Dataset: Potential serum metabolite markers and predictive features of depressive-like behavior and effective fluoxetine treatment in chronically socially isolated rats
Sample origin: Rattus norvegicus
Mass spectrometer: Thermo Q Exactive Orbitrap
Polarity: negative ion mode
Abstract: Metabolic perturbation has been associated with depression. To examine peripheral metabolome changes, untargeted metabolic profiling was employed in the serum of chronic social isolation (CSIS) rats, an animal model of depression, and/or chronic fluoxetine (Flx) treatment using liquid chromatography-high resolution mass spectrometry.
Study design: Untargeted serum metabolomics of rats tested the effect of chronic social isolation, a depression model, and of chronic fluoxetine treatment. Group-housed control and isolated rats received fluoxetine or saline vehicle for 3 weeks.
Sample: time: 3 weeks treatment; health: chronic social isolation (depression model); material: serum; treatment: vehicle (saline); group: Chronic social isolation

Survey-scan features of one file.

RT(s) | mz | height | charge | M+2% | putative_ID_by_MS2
1016 | 145.0994 | 3.4e6 | 1 | - |
1020 | 91.0043 | 2.2e6 | - | - |
1020 | 112.9870 | 1.9e6 | - | - |
1030 | 239.1153 | 5.7e5 | 1 | - | C10H16N4O3 [M-H]-
1046 | 61.9883 | 4.9e5 | - | - |
1053 | 89.0250 | 3.9e7 | - | - |
1053 | 91.0043 | 2.5e6 | - | - |
1053 | 87.0094 | 1.2e6 | - | - |
1053 | 61.9882 | 5.6e5 | - | - |
1069 | 89.0251 | 3.6e7 | - | - |
1082 | 91.0043 | 1.8e6 | - | - |
1089 | 307.1511 | 6.3e5 | 1 | 3 |
1096 | 89.0250 | 4.0e7 | - | - |
1096 | 112.9870 | 2.1e6 | - | - |
1096 | 87.0094 | 1.2e6 | - | - |
1096 | 61.9882 | 6.0e5 | - | - |
1106 | 61.9883 | 5.5e5 | - | - |
1109 | 90.0284 | 1.3e6 | - | - |
1115 | 91.0043 | 2.3e6 | - | - |
1135 | 89.0250 | 3.8e7 | - | - |
1138 | 61.9883 | 4.9e5 | - | - |
1148 | 90.0284 | 1.3e6 | - | - |
1152 | 92.0351 | 7.2e5 | - | - |
1158 | 90.0284 | 1.2e6 | - | - |
1168 | 87.0094 | 1.2e6 | - | - |
1168 | 92.0351 | 7.1e5 | - | - |
1168 | 103.0411 | 5.4e5 | - | - |
1171 | 89.0250 | 3.8e7 | 1 | - |
1171 | 61.9883 | 4.9e5 | - | - |
1175 | 91.0043 | 2.4e6 | - | - |
1208 | 174.9569 | 4.7e6 | 1 | 1 |
1208 | 92.0350 | 6.3e5 | - | - |
1211 | 87.0094 | 1.3e6 | - | - |
1221 | 89.0251 | 3.5e7 | - | - |
1228 | 92.0350 | 6.1e5 | - | - |
1238 | 92.0351 | 7.2e5 | - | - |
1248 | 87.0094 | 1.2e6 | - | - |
1248 | 61.9883 | 5.0e5 | - | - |
1257 | 89.0250 | 3.8e7 | 1 | - |
1257 | 91.0043 | 2.0e6 | - | - |
1257 | 61.9882 | 5.3e5 | - | - |
1270 | 89.0250 | 3.8e7 | - | - |
1270 | 61.9882 | 5.3e5 | - | - |
1280 | 89.0250 | 3.7e7 | - | - |
1294 | 90.0284 | 1.3e6 | - | - |
1294 | 87.0094 | 1.2e6 | - | - |
1304 | 89.0250 | 3.7e7 | - | - |
1313 | 91.0043 | 2.6e6 | - | - |
1313 | 112.9870 | 1.8e6 | - | - |
1313 | 61.9882 | 5.6e5 | - | - |
1313 | 160.8430 | 5.3e5 | - | - |
1353 | 89.0250 | 3.5e7 | 1 | - |
1363 | 89.0250 | 3.6e7 | 1 | 1 |
1363 | 91.0043 | 2.8e6 | - | - |
1363 | 162.8401 | 5.5e5 | - | - |
1379 | 190.9293 | 3.1e6 | 1 | 1 |
1379 | 146.9398 | 1.3e6 | 1 | 1 |
1396 | 112.9870 | 1.5e6 | - | - |
1399 | 61.9882 | 5.4e5 | - | - |
1409 | 87.0093 | 1.1e6 | - | - |
1422 | 89.0250 | 3.6e7 | - | - |
1422 | 87.0094 | 1.2e6 | - | - |
1422 | 160.8430 | 6.0e5 | - | - |
1422 | 61.9883 | 5.2e5 | - | - |
1425 | 92.0351 | 7.3e5 | - | - |
1432 | 112.9870 | 1.9e6 | - | - |
1435 | 91.0043 | 2.7e6 | - | - |
1452 | 87.0094 | 1.2e6 | - | - |
1455 | 90.0284 | 1.2e6 | - | - |
1462 | 61.9883 | 4.9e5 | - | - |
1468 | 160.8430 | 5.9e5 | - | - |
1472 | 89.0250 | 3.4e7 | 1 | - |
1475 | 87.0094 | 1.1e6 | - | - |
1475 | 92.0350 | 6.9e5 | - | - |
1478 | 89.0251 | 3.4e7 | 1 | - |
1481 | 132.8691 | 4.9e5 | - | - |
1498 | 160.8430 | 1.1e6 | - | - |
1511 | 87.0094 | 1.1e6 | - | - |
1514 | 92.0351 | 6.8e5 | - | - |
1518 | 89.0250 | 3.3e7 | 1 | - |
1518 | 160.8430 | 9.7e5 | - | - |
1541 | 92.0350 | 5.2e5 | - | - |
1547 | 89.0251 | 3.1e7 | - | - |
1547 | 160.8430 | 1.1e6 | - | - |
1561 | 89.0250 | 2.9e7 | 1 | 1 |
1570 | 89.0250 | 2.9e7 | 1 | - |
1574 | 160.8430 | 1.1e6 | - | - |
1584 | 91.0042 | 1.5e6 | - | - |
1584 | 92.0351 | 5.2e5 | - | - |
1587 | 90.0283 | 9.4e5 | - | - |
1587 | 87.0094 | 9.2e5 | - | - |
1590 | 61.9883 | 5.7e5 | - | - |
1600 | 160.8431 | 1.5e6 | - | - |
1600 | 90.0284 | 9.1e5 | - | - |
1610 | 89.0250 | 2.7e7 | - | - |
1610 | 87.0094 | 9.2e5 | - | - |
1614 | 160.8431 | 1.8e6 | - | - |
1627 | 162.8401 | 1.7e6 | - | - |
1627 | 61.9883 | 5.5e5 | - | - |
1627 | 164.8370 | 5.5e5 | 1 | - |
1637 | 189.8589 | 7.1e5 | - | - |
1640 | 187.8618 | 1.2e6 | - | - |
1647 | 91.0043 | 1.4e6 | - | - |
1650 | 160.8431 | 1.7e6 | - | - |
1657 | 91.0043 | 1.2e6 | - | - |
1664 | 89.0250 | 2.4e7 | 1 | - |
1667 | 91.0043 | 1.2e6 | - | - |
1670 | 89.0251 | 2.1e7 | 1 | - |
1670 | 87.0094 | 7.0e5 | - | - |
1677 | 160.8430 | 1.3e6 | - | - |
1690 | 89.0250 | 2.1e7 | - | - |
1690 | 160.8431 | 1.1e6 | - | - |
1704 | 149.9955 | 6.9e5 | - | - |
1704 | 61.9883 | 5.9e5 | - | - |
1707 | 195.8115 | 7.5e5 | 1 | 1 |
1707 | 87.0094 | 6.5e5 | - | - |
1710 | 89.0251 | 1.9e7 | - | - |
1710 | 197.8086 | 9.6e5 | 1 | 45 |
1717 | 89.0250 | 1.8e7 | - | - |
1734 | 87.0094 | 5.2e5 | - | - |
1748 | 61.9882 | 6.4e5 | - | - |
1765 | 89.0251 | 1.3e7 | 1 | - |
1765 | 61.9882 | 7.2e5 | - | - |
1792 | 89.0250 | 1.2e7 | 1 | - |
1849 | 89.0250 | 1.0e7 | - | - |
1912 | 61.9882 | 9.4e5 | - | - |
1969 | 61.9883 | 1.1e6 | - | - |
